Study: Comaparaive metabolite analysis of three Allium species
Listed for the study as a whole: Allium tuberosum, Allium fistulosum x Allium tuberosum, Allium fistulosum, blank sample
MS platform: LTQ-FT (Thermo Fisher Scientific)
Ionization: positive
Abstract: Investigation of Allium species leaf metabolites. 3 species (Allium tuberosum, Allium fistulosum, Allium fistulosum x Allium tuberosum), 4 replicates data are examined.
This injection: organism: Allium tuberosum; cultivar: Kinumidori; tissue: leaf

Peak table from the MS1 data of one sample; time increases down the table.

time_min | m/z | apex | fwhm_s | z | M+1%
30.45 | 236.184 | 4.3e4 | 32 | - | -
30.45 | 673.182 | 3.0e4 | 11 | - | -
30.48 | 609.291 | 1.1e5 | 13 | - | -
30.48 | 1000.011 | 2.1e4 | 9 | - | -
30.51 | 223.064 | 1.2e5 | 16 | - | -
30.51 | 242.074 | 7.0e4 | 7 | - | -
30.51 | 810.343 | 2.1e4 | 32 | - | -
30.57 | 489.036 | 2.3e4 | 16 | - | -
30.57 | 283.104 | 2.0e4 | 45 | - | -
30.60 | 872.493 | 3.3e4 | 12 | - | -
30.63 | 391.108 | 3.3e4 | 52 | - | -
30.63 | 558.920 | 2.2e4 | 33 | - | -
30.63 | 359.743 | 1.9e4 | 23 | - | -
30.63 | 359.740 | 1.8e4 | 12 | - | -
30.68 | 500.158 | 5.9e4 | 9 | - | -
30.71 | 142.097 | 3.8e4 | 16 | - | -
30.71 | 376.032 | 2.7e4 | 113 | - | -
30.71 | 266.233 | 2.4e4 | 119 | - | -
30.74 | 609.291 | 1.1e5 | 14 | - | -
30.74 | 264.090 | 7.9e4 | 58 | - | -
30.74 | 515.157 | 7.3e4 | 9 | - | -
30.74 | 437.238 | 6.4e4 | 9 | - | -
30.74 | 532.184 | 4.6e4 | 7 | - | -
30.74 | 478.265 | 3.9e4 | 10 | - | -
30.74 | 382.029 | 2.3e4 | 17 | - | -
30.74 | 309.998 | 2.3e4 | 51 | - | -
30.77 | 223.064 | 1.3e5 | 19 | - | -
30.77 | 378.039 | 4.3e4 | 59 | - | -
30.77 | 810.379 | 4.2e4 | 32 | 1 | 47
30.77 | 299.026 | 2.3e4 | 12 | - | -
30.77 | 269.813 | 2.2e4 | 31 | - | -
30.80 | 249.206 | 3.7e4 | 21 | - | -
30.80 | 480.157 | 2.8e4 | 21 | - | -
30.83 | 223.064 | 1.0e5 | 10 | - | -
30.83 | 142.097 | 4.4e4 | 10 | - | -
30.83 | 224.063 | 2.6e4 | 10 | - | -
30.83 | 578.309 | 1.9e4 | 26 | - | -
30.86 | 163.025 | 5.5e4 | 26 | - | -
30.86 | 283.100 | 3.9e4 | 51 | - | -
30.86 | 818.914 | 2.4e4 | 14 | - | -
30.86 | 376.028 | 2.3e4 | 72 | - | -
30.89 | 558.585 | 3.2e4 | 24 | - | -
30.89 | 359.748 | 2.7e4 | 73 | - | -
30.89 | 378.029 | 1.9e4 | 42 | - | -
30.92 | 505.099 | 6.7e4 | 112 | - | -
30.92 | 611.168 | 1.8e4 | 39 | - | -
30.95 | 540.947 | 4.0e4 | 51 | - | -
30.95 | 1495.700 | 2.3e4 | 31 | - | -
30.97 | 223.064 | 1.2e5 | 23 | - | -
30.97 | 236.184 | 4.9e4 | 27 | - | -
30.97 | 537.149 | 4.1e4 | 101 | - | -
30.97 | 415.017 | 2.5e4 | 53 | - | -
31.00 | 610.294 | 4.1e4 | 100 | - | -
31.00 | 142.097 | 3.9e4 | 7 | - | -
31.03 | 539.615 | 2.9e4 | 41 | - | -
31.03 | 818.413 | 2.8e4 | 12 | - | -
31.03 | 269.810 | 2.3e4 | 10 | - | -
31.03 | 382.029 | 2.2e4 | 12 | - | -
31.06 | 244.191 | 5.7e4 | 10 | - | -
31.09 | 810.377 | 4.4e4 | 28 | - | -
31.12 | 284.098 | 2.9e4 | 49 | - | -
31.12 | 415.018 | 2.7e4 | 46 | - | -
31.12 | 204.051 | 2.5e4 | 15 | - | -
31.12 | 380.036 | 1.9e4 | 13 | - | -
31.15 | 609.070 | 2.7e4 | 22 | - | -
31.15 | 610.305 | 2.1e4 | 121 | - | -
31.18 | 315.096 | 6.4e4 | 24 | - | -
31.18 | 142.098 | 3.6e4 | 41 | - | -
31.21 | 378.029 | 1.8e4 | 38 | - | -
31.24 | 1090.364 | 5.3e4 | 35 | - | -
31.24 | 886.700 | 4.5e4 | 34 | - | -
31.24 | 886.499 | 4.3e4 | 19 | - | -
31.24 | 682.091 | 2.3e4 | 63 | - | -
31.24 | 198.185 | 1.8e4 | 27 | - | -
31.27 | 243.071 | 1.0e5 | 29 | - | -
31.27 | 871.891 | 9.7e4 | 43 | - | -
31.27 | 283.100 | 4.9e4 | 31 | - | -
31.27 | 872.073 | 4.4e4 | 26 | - | -
31.27 | 283.104 | 2.7e4 | 62 | - | -
31.27 | 872.513 | 2.4e4 | 35 | - | -
31.27 | 872.113 | 2.2e4 | 28 | - | -
31.30 | 872.273 | 5.3e4 | 39 | - | -
31.30 | 906.111 | 4.1e4 | 19 | - | -
31.30 | 481.141 | 3.7e4 | 69 | - | -
31.30 | 886.299 | 2.7e4 | 11 | - | -
31.30 | 872.253 | 2.2e4 | 13 | - | -
31.33 | 377.041 | 6.4e4 | 28 | - | -
31.33 | 315.097 | 6.0e4 | 8 | - | -
31.33 | 488.158 | 4.3e4 | 9 | - | -
31.33 | 347.085 | 3.0e4 | 37 | - | -
31.33 | 506.098 | 2.7e4 | 44 | - | -
31.36 | 566.169 | 1.3e5 | 11 | 1 | 34
31.36 | 488.249 | 5.8e4 | 9 | - | -
31.36 | 315.089 | 4.3e4 | 29 | - | -
31.36 | 163.025 | 4.0e4 | 17 | - | -
31.40 | 465.233 | 8.4e4 | 11 | - | -
31.40 | 241.077 | 7.0e4 | 9 | - | -
31.40 | 1090.614 | 3.9e4 | 44 | - | -
31.40 | 561.231 | 3.0e4 | 13 | - | -
31.40 | 359.750 | 2.5e4 | 44 | - | -
31.40 | 609.311 | 2.1e4 | 31 | - | -
31.40 | 872.714 | 2.0e4 | 32 | - | -
31.43 | 327.058 | 3.4e4 | 13 | - | -
31.43 | 579.118 | 2.9e4 | 81 | 1 | 52
31.43 | 872.445 | 1.9e4 | 35 | - | -
31.43 | 389.105 | 1.9e4 | 32 | - | -
31.46 | 1090.113 | 6.8e4 | 32 | - | -
31.46 | 1089.862 | 5.6e4 | 32 | - | -
31.46 | 906.312 | 4.3e4 | 37 | - | -
31.46 | 906.514 | 4.1e4 | 34 | - | -
31.46 | 297.082 | 3.2e4 | 49 | - | -
31.46 | 871.872 | 3.1e4 | 15 | - | -
31.49 | 242.074 | 9.5e4 | 57 | - | -
31.49 | 535.052 | 3.6e4 | 63 | - | -
31.49 | 906.714 | 3.0e4 | 28 | - | -
31.49 | 539.622 | 2.6e4 | 37 | - | -
31.49 | 359.745 | 2.5e4 | 19 | - | -
31.52 | 872.314 | 2.5e4 | 37 | - | -
31.55 | 872.893 | 9.3e4 | 51 | - | -
31.59 | 534.053 | 1.2e5 | 106 | - | -
31.59 | 540.947 | 4.1e4 | 51 | - | -
31.62 | 282.097 | 2.0e4 | 66 | - | -
31.62 | 872.330 | 1.8e4 | 40 | 3 | 121
31.65 | 243.071 | 1.1e5 | 28 | - | -
31.65 | 377.041 | 6.9e4 | 91 | - | -
31.65 | 316.053 | 4.0e4 | 9 | - | -
31.65 | 536.050 | 2.2e4 | 24 | - | -
31.68 | 609.291 | 1.1e5 | 50 | - | -
31.68 | 533.200 | 5.9e4 | 11 | - | -
31.68 | 315.089 | 4.5e4 | 20 | - | -
31.68 | 299.026 | 3.1e4 | 7 | - | -
31.68 | 308.001 | 2.3e4 | 42 | - | -
31.71 | 223.064 | 1.4e5 | 30 | - | -
31.71 | 811.264 | 1.8e4 | 20 | - | -
31.74 | 1147.391 | 1.0e5 | 7 | 1 | 48
31.74 | 647.164 | 9.4e4 | 11 | - | -
31.74 | 821.221 | 6.0e4 | 7 | - | -
31.74 | 1155.514 | 5.9e4 | 9 | 1 | 40
31.74 | 1110.499 | 4.9e4 | 5 | - | -
31.74 | 981.740 | 4.1e4 | 9 | - | -
31.74 | 1083.533 | 3.7e4 | 15 | 2 | 126
31.74 | 840.218 | 3.5e4 | 13 | - | -
31.74 | 142.097 | 3.3e4 | 12 | - | -
31.74 | 529.229 | 2.4e4 | 7 | - | -
31.77 | 265.090 | 2.1e4 | 46 | - | -
31.77 | 318.089 | 1.9e4 | 50 | - | -
31.80 | 163.024 | 9.0e4 | 9 | - | -
31.80 | 249.206 | 3.7e4 | 41 | - | -
31.83 | 389.116 | 2.2e4 | 74 | - | -
31.86 | 243.071 | 9.3e4 | 25 | - | -
31.86 | 283.031 | 4.4e4 | 14 | - | -
31.89 | 204.051 | 1.3e5 | 7 | - | -
31.89 | 623.164 | 7.4e4 | 9 | - | -
31.89 | 303.976 | 3.4e4 | 29 | - | -
31.92 | 380.033 | 1.2e5 | 13 | - | -
31.92 | 505.228 | 1.2e5 | 11 | - | -
31.92 | 618.184 | 7.5e4 | 11 | 1 | 36
31.92 | 1131.513 | 4.2e4 | 7 | - | -
31.95 | 224.012 | 8.6e4 | 9 | - | -
31.95 | 618.020 | 8.0e4 | 14 | - | -
31.95 | 252.054 | 6.3e4 | 9 | - | -
31.95 | 787.178 | 6.2e4 | 7 | - | -
31.95 | 1072.034 | 3.5e4 | 7 | - | -
31.95 | 325.042 | 3.2e4 | 9 | - | -
31.95 | 810.951 | 3.1e4 | 40 | - | -
31.95 | 235.178 | 2.3e4 | 46 | - | -
31.98 | 442.337 | 2.8e4 | 23 | - | -
31.98 | 811.382 | 2.3e4 | 79 | - | -
32.01 | 142.097 | 3.7e4 | 23 | - | -
32.01 | 378.025 | 2.2e4 | 177 | - | -
32.01 | 811.373 | 2.0e4 | 14 | - | -
32.01 | 391.284 | 1.9e4 | 84 | - | -
32.07 | 242.074 | 9.5e4 | 38 | - | -
32.07 | 315.089 | 4.0e4 | 18 | - | -
32.10 | 264.091 | 7.2e4 | 14 | - | -
32.10 | 488.158 | 3.8e4 | 11 | - | -
32.16 | 997.318 | 9.3e4 | 43 | 2 | 91
32.16 | 810.433 | 7.0e4 | 264 | - | -
32.16 | 381.035 | 4.0e4 | 171 | - | -
32.16 | 1090.363 | 3.8e4 | 7 | - | -
32.16 | 810.450 | 3.4e4 | 91 | - | -
32.16 | 1103.704 | 2.6e4 | 87 | - | -
32.19 | 224.012 | 1.4e5 | 23 | - | -
32.19 | 297.082 | 3.4e4 | 31 | - | -
32.22 | 497.030 | 6.9e4 | 32 | - | -
32.22 | 998.070 | 6.4e4 | 37 | - | -
32.25 | 211.028 | 8.2e4 | 9 | - | -
32.25 | 389.116 | 2.4e4 | 20 | - | -
32.28 | 611.287 | 6.1e4 | 174 | - | -
32.28 | 810.936 | 5.4e4 | 116 | - | -
32.28 | 610.294 | 4.4e4 | 52 | - | -
32.28 | 378.039 | 3.9e4 | 36 | - | -
32.28 | 578.311 | 2.2e4 | 42 | - | -
32.31 | 470.357 | 2.8e4 | 13 | - | -
32.34 | 242.074 | 8.0e4 | 9 | 1 | 20
32.34 | 810.379 | 4.7e4 | 71 | 2 | 80
32.37 | 997.569 | 1.1e5 | 43 | - | -
32.37 | 421.049 | 1.1e5 | 7 | - | -
32.37 | 310.953 | 7.9e4 | 11 | - | -
32.37 | 997.068 | 5.3e4 | 15 | - | -
32.37 | 211.029 | 5.3e4 | 7 | - | -
32.37 | 520.973 | 4.8e4 | 7 | - | -
32.37 | 504.007 | 4.1e4 | 13 | - | -
32.37 | 819.302 | 3.3e4 | 9 | - | -
32.37 | 258.501 | 2.7e4 | 7 | - | -
32.37 | 872.072 | 2.0e4 | 31 | - | -
32.37 | 252.056 | 1.9e4 | 7 | - | -
32.40 | 223.503 | 1.9e4 | 13 | - | -
32.52 | 283.104 | 2.6e4 | 56 | - | -
32.52 | 225.060 | 2.0e4 | 38 | - | -
32.56 | 242.074 | 7.5e4 | 10 | - | -
32.56 | 142.097 | 3.4e4 | 20 | - | -
32.56 | 872.272 | 1.8e4 | 39 | - | -
32.60 | 505.099 | 7.0e4 | 93 | 1 | 39
32.60 | 347.085 | 1.8e4 | 92 | - | -
32.63 | 810.382 | 4.0e4 | 20 | - | -
32.63 | 497.030 | 2.2e4 | 20 | - | -
32.67 | 489.037 | 4.1e4 | 25 | - | -
32.67 | 822.274 | 3.6e4 | 26 | - | -
32.67 | 222.016 | 1.9e4 | 19 | - | -
32.70 | 822.677 | 6.2e4 | 17 | - | -
32.70 | 832.858 | 3.0e4 | 15 | - | -
32.70 | 309.998 | 2.2e4 | 13 | - | -
32.74 | 540.613 | 5.0e4 | 35 | - | -
32.74 | 315.088 | 4.7e4 | 67 | - | -
32.74 | 1027.623 | 3.5e4 | 34 | - | -
32.78 | 1027.814 | 9.1e4 | 47 | - | -
32.78 | 833.460 | 6.0e4 | 22 | - | -
32.78 | 822.476 | 5.9e4 | 24 | - | -
32.78 | 481.141 | 3.7e4 | 33 | - | -
32.78 | 1027.770 | 3.6e4 | 45 | - | -
32.78 | 1027.872 | 3.6e4 | 47 | - | -
32.81 | 549.255 | 4.5e4 | 9 | - | -
32.81 | 242.078 | 4.5e4 | 20 | - | -
32.81 | 163.025 | 4.0e4 | 17 | - | -
32.81 | 1027.313 | 3.6e4 | 26 | - | -
32.81 | 415.018 | 3.5e4 | 73 | - | -
32.81 | 1027.792 | 3.3e4 | 13 | - | -
32.81 | 822.877 | 3.2e4 | 13 | - | -
32.81 | 822.073 | 2.6e4 | 17 | - | -
32.81 | 1027.521 | 2.5e4 | 20 | - | -
32.81 | 1028.290 | 2.0e4 | 20 | - | -
32.85 | 833.260 | 7.4e4 | 24 | - | -
32.85 | 833.659 | 3.4e4 | 15 | - | -
32.85 | 822.275 | 3.1e4 | 51 | - | -
32.85 | 558.920 | 3.0e4 | 67 | - | -
32.85 | 1028.124 | 2.6e4 | 39 | - | -
32.89 | 611.288 | 5.9e4 | 111 | - | -
32.89 | 1028.375 | 2.0e4 | 35 | - | -
32.92 | 1027.564 | 6.7e4 | 41 | 2 | 108
32.92 | 249.206 | 4.0e4 | 46 | - | -
32.92 | 1370.121 | 4.0e4 | 41 | - | -
32.92 | 282.096 | 2.6e4 | 39 | - | -
32.96 | 242.074 | 1.1e5 | 42 | - | -
32.96 | 810.877 | 3.3e4 | 61 | - | -
32.96 | 1028.037 | 3.0e4 | 39 | - | -
32.96 | 893.418 | 2.3e4 | 17 | - | -
32.96 | 265.090 | 2.3e4 | 28 | - | -
32.96 | 308.001 | 2.0e4 | 26 | - | -
32.96 | 399.045 | 1.8e4 | 24 | - | -
33.00 | 252.054 | 1.0e5 | 6 | - | -
33.00 | 391.109 | 5.2e4 | 60 | - | -
33.00 | 610.294 | 3.7e4 | 11 | - | -
33.00 | 391.285 | 1.9e4 | 17 | - | -
33.00 | 1102.668 | 1.9e4 | 26 | - | -
33.03 | 351.979 | 1.3e5 | 13 | - | -
33.03 | 1369.787 | 3.2e4 | 47 | - | -
33.07 | 317.090 | 1.1e5 | 167 | - | -
33.07 | 833.059 | 5.9e4 | 43 | - | -
33.07 | 464.135 | 2.1e4 | 13 | - | -
33.07 | 243.078 | 2.0e4 | 28 | - | -
33.10 | 223.064 | 1.3e5 | 17 | - | -
33.14 | 315.085 | 3.4e4 | 23 | - | -
33.14 | 382.029 | 2.3e4 | 21 | - | -
33.14 | 1041.576 | 2.1e4 | 15 | - | -
33.14 | 463.137 | 1.8e4 | 15 | - | -
33.17 | 242.077 | 4.0e4 | 15 | - | -
33.17 | 535.052 | 3.7e4 | 60 | - | -
33.21 | 223.066 | 2.4e4 | 10 | - | -
33.24 | 610.294 | 3.4e4 | 10 | - | -
33.24 | 315.100 | 3.3e4 | 23 | - | -
33.24 | 163.024 | 2.8e4 | 25 | - | -
33.27 | 378.039 | 3.7e4 | 23 | - | -
33.27 | 579.118 | 3.5e4 | 71 | - | -
33.27 | 380.037 | 2.0e4 | 84 | - | -
33.27 | 470.357 | 1.9e4 | 13 | - | -
33.31 | 812.422 | 2.9e4 | 15 | - | -
33.31 | 1139.652 | 2.6e4 | 17 | - | -
33.31 | 391.284 | 2.4e4 | 15 | - | -
33.35 | 224.067 | 1.9e4 | 13 | - | -
33.38 | 810.377 | 4.0e4 | 25 | 1 | 43
33.38 | 235.182 | 3.5e4 | 8 | - | -
33.42 | 283.100 | 4.9e4 | 104 | - | -
33.45 | 389.116 | 3.7e4 | 58 | - | -
33.48 | 334.295 | 4.9e4 | 10 | - | -
33.48 | 297.082 | 4.2e4 | 57 | - | -
33.48 | 1343.756 | 3.5e4 | 15 | 3 | 215
33.48 | 653.138 | 2.5e4 | 40 | - | -
33.52 | 1008.567 | 3.8e4 | 10 | - | -
33.52 | 1008.818 | 2.9e4 | 12 | - | -
33.52 | 282.097 | 2.5e4 | 31 | - | -
33.52 | 1103.705 | 2.4e4 | 55 | - | -
33.52 | 215.848 | 2.2e4 | 25 | - | -
33.52 | 1344.361 | 2.0e4 | 19 | - | -
33.52 | 389.104 | 2.0e4 | 10 | - | -
33.56 | 559.216 | 7.9e4 | 13 | - | -
33.56 | 330.264 | 3.2e4 | 8 | - | -
33.56 | 269.809 | 2.4e4 | 19 | - | -
33.59 | 609.291 | 1.3e5 | 273 | - | -
33.59 | 243.071 | 1.2e5 | 69 | - | -
33.59 | 848.048 | 1.1e5 | 17 | - | -
33.59 | 1047.081 | 8.4e4 | 21 | - | -
33.59 | 848.649 | 7.9e4 | 19 | - | -
33.59 | 810.381 | 5.2e4 | 66 | 1 | 32
33.59 | 1059.557 | 5.0e4 | 15 | - | -
33.59 | 1394.710 | 4.2e4 | 19 | 1 | 70
33.59 | 848.230 | 2.4e4 | 15 | - | -
33.59 | 265.094 | 2.1e4 | 12 | - | -
33.62 | 1046.329 | 1.3e5 | 21 | 2 | 98
33.62 | 810.399 | 1.1e5 | 396 | - | -
33.62 | 848.448 | 1.1e5 | 15 | - | -
33.62 | 1059.808 | 8.4e4 | 19 | 2 | 94
33.62 | 1394.436 | 7.4e4 | 17 | 3 | 214
33.62 | 1046.079 | 7.2e4 | 12 | - | -
33.62 | 249.206 | 3.8e4 | 36 | - | -
33.62 | 1395.381 | 3.5e4 | 15 | - | -
33.62 | 609.240 | 2.2e4 | 96 | - | -
33.62 | 406.139 | 1.8e4 | 20 | - | -
33.66 | 848.249 | 1.4e5 | 21 | - | -
33.66 | 1060.059 | 1.1e5 | 19 | 2 | 70
33.66 | 211.028 | 5.1e4 | 13 | - | -
33.66 | 1046.550 | 2.6e4 | 17 | - | -
33.66 | 608.062 | 2.0e4 | 60 | - | -
33.70 | 847.847 | 6.1e4 | 19 | 1 | 83
33.70 | 351.979 | 5.4e4 | 12 | - | -
33.70 | 1395.047 | 4.2e4 | 21 | - | -
33.70 | 359.744 | 3.1e4 | 60 | - | -
33.70 | 252.055 | 2.8e4 | 8 | - | -
33.70 | 1046.801 | 2.6e4 | 12 | - | -
33.70 | 269.811 | 2.6e4 | 19 | - | -
33.70 | 611.169 | 2.3e4 | 61 | - | -
33.76 | 325.042 | 5.6e4 | 25 | - | -
33.76 | 378.029 | 2.1e4 | 111 | - | -
33.80 | 283.100 | 4.8e4 | 29 | - | -
33.80 | 539.620 | 2.7e4 | 35 | - | -
33.80 | 266.233 | 2.6e4 | 23 | - | -
33.83 | 1123.680 | 3.4e4 | 27 | - | -
33.83 | 142.098 | 3.2e4 | 16 | - | -
33.89 | 264.090 | 1.3e5 | 131 | - | -
33.89 | 933.317 | 4.8e4 | 17 | - | -
33.89 | 342.068 | 4.6e4 | 11 | - | -
33.89 | 465.993 | 4.1e4 | 15 | - | -
33.89 | 1139.652 | 2.3e4 | 45 | - | -
33.92 | 356.084 | 3.3e4 | 11 | - | -
33.92 | 702.070 | 3.1e4 | 9 | - | -
33.92 | 559.207 | 2.8e4 | 9 | - | -
33.95 | 243.071 | 1.2e5 | 23 | - | -
33.95 | 378.040 | 3.7e4 | 27 | - | -
33.95 | 1124.684 | 2.5e4 | 29 | - | -
33.95 | 611.167 | 1.9e4 | 15 | - | -
33.98 | 332.280 | 8.2e4 | 11 | - | -
34.01 | 489.037 | 4.6e4 | 73 | - | -
34.01 | 872.091 | 4.3e4 | 17 | - | -
34.01 | 249.206 | 3.5e4 | 48 | - | -
34.01 | 812.421 | 2.5e4 | 48 | - | -
34.04 | 236.184 | 5.1e4 | 36 | - | -
34.04 | 579.118 | 3.6e4 | 42 | - | -
34.04 | 142.097 | 3.2e4 | 12 | - | -
34.04 | 578.312 | 2.3e4 | 16 | - | -
34.04 | 1027.565 | 2.3e4 | 46 | - | -
34.04 | 1140.655 | 2.0e4 | 22 | - | -
34.08 | 535.052 | 4.7e4 | 44 | - | -
34.08 | 610.294 | 3.4e4 | 22 | - | -
34.08 | 628.195 | 2.0e4 | 63 | - | -
34.08 | 538.149 | 1.9e4 | 30 | - | -
34.11 | 465.127 | 4.3e4 | 48 | - | -
34.14 | 505.100 | 5.4e4 | 83 | - | -
34.14 | 810.872 | 2.6e4 | 16 | - | -
34.18 | 1028.064 | 2.6e4 | 10 | - | -
34.18 | 893.418 | 2.5e4 | 56 | - | -
34.18 | 347.085 | 2.0e4 | 27 | - | -
34.21 | 242.074 | 1.1e5 | 14 | - | -
34.21 | 810.884 | 3.9e4 | 104 | 2 | 50
34.21 | 359.752 | 2.4e4 | 16 | - | -
34.21 | 539.610 | 2.4e4 | 32 | - | -
34.24 | 534.061 | 2.6e4 | 34 | - | -
34.24 | 536.050 | 2.4e4 | 93 | - | -
34.24 | 534.044 | 2.2e4 | 29 | - | -
34.28 | 609.070 | 4.5e4 | 140 | - | -
34.28 | 378.039 | 4.2e4 | 8 | - | -
34.28 | 415.018 | 4.0e4 | 52 | 1 | 28
34.28 | 142.097 | 2.8e4 | 12 | - | -
34.31 | 222.016 | 2.2e4 | 37 | - | -
34.37 | 242.078 | 4.9e4 | 79 | - | -
34.37 | 265.094 | 2.1e4 | 15 | - | -
34.37 | 391.285 | 1.9e4 | 15 | - | -
34.40 | 377.041 | 6.7e4 | 91 | - | -
34.40 | 283.100 | 5.3e4 | 13 | - | -
34.40 | 481.141 | 4.2e4 | 99 | - | -
34.40 | 579.118 | 3.4e4 | 97 | - | -
